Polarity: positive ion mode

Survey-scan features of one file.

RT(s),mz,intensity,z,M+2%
961,601.544,1.6e1,-,-
961,509.487,1.4e1,-,-
961,101.513,1.3e1,-,-
961,680.725,1.2e1,-,-
961,500.532,1.0e1,-,-
961,685.649,8.1e0,-,-
962,662.652,3.2e1,-,-
962,145.958,2.1e1,-,-
962,185.117,1.0e1,-,-
962,585.610,8.8e0,-,-
963,664.693,1.8e1,-,-
963,544.472,1.1e1,-,-
963,110.019,9.1e0,-,-
963,141.984,3.2e1,-,-
963,534.492,2.3e1,-,-
963,572.523,2.1e1,-,-
963,482.477,1.9e1,-,-
963,101.015,9.6e0,-,-
963,721.714,9.1e0,-,-
964,634.624,3.1e1,-,-
964,565.553,2.5e1,-,-
964,223.987,2.3e1,-,-
964,637.651,2.1e1,-,-
964,112.521,2.0e1,-,-
964,407.341,1.0e1,-,-
964,560.520,2.2e1,-,-
964,413.264,1.9e1,-,-
964,546.509,1.6e1,-,-
964,468.458,1.0e1,-,-
964,499.504,9.3e0,-,-
964,731.716,6.8e0,-,-
965,614.565,2.1e1,-,-
965,142.992,1.4e1,-,-
965,555.560,1.4e1,-,-
965,250.184,9.3e0,-,-
965,616.574,3.2e1,-,-
965,510.491,2.3e1,-,-
965,927.252,2.0e1,-,-
966,623.618,2.4e1,-,-
966,635.600,2.2e1,-,-
966,537.515,2.0e1,-,-
966,690.688,1.8e1,-,-
966,569.579,1.5e1,-,-
966,110.021,1.0e1,-,-
966,102.130,2.6e1,-,-
966,611.627,2.5e1,-,-
966,630.592,2.5e1,-,-
966,556.581,2.0e1,-,-
966,186.986,1.6e1,-,-
966,284.918,1.6e1,-,-
966,521.497,1.4e1,-,-
966,102.090,1.3e1,-,-
966,641.585,1.3e1,-,-
967,103.956,1.6e1,-,-
967,638.662,3.6e1,-,-
967,138.980,9.1e0,-,-
968,632.611,3.4e1,-,-
968,140.998,2.8e1,-,-
968,511.496,2.0e1,-,-
968,646.624,3.6e1,-,-
968,692.686,2.5e1,-,-
968,635.621,2.3e1,-,-
968,551.536,2.2e1,-,-
968,702.693,1.6e1,-,-
968,518.471,1.4e1,-,-
969,406.326,2.7e1,-,-
969,124.087,9.1e0,-,-
969,215.129,1.2e1,-,-
969,250.175,1.0e1,-,-
970,524.515,2.8e1,-,-
970,591.564,2.6e1,-,-
970,598.514,1.8e1,-,-
970,443.348,1.1e1,-,-
970,722.551,7.1e0,-,-
970,190.900,6.1e0,-,-
970,576.543,3.7e1,-,-
970,577.544,2.4e1,-,-
970,157.088,1.0e1,-,-
970,165.994,7.7e0,-,-
970,483.455,6.1e0,-,-
971,581.577,2.6e1,-,-
971,538.526,3.7e1,-,-
971,634.617,3.4e1,-,-
971,102.128,2.9e1,-,-
971,510.504,2.3e1,-,-
971,609.595,2.2e1,-,-
971,658.632,2.1e1,-,-
971,595.592,1.8e1,-,-
971,141.956,1.2e1,-,-
971,114.018,5.1e0,-,-
972,536.509,3.1e1,-,-
972,146.980,3.1e1,-,-
972,526.539,2.3e1,-,-
972,520.486,2.0e1,-,-
972,694.681,1.7e1,-,-
972,661.649,2.1e1,-,-
972,657.592,1.6e1,-,-
972,733.711,1.2e1,-,-
973,588.541,3.6e1,1,-
973,339.345,1.4e1,-,-
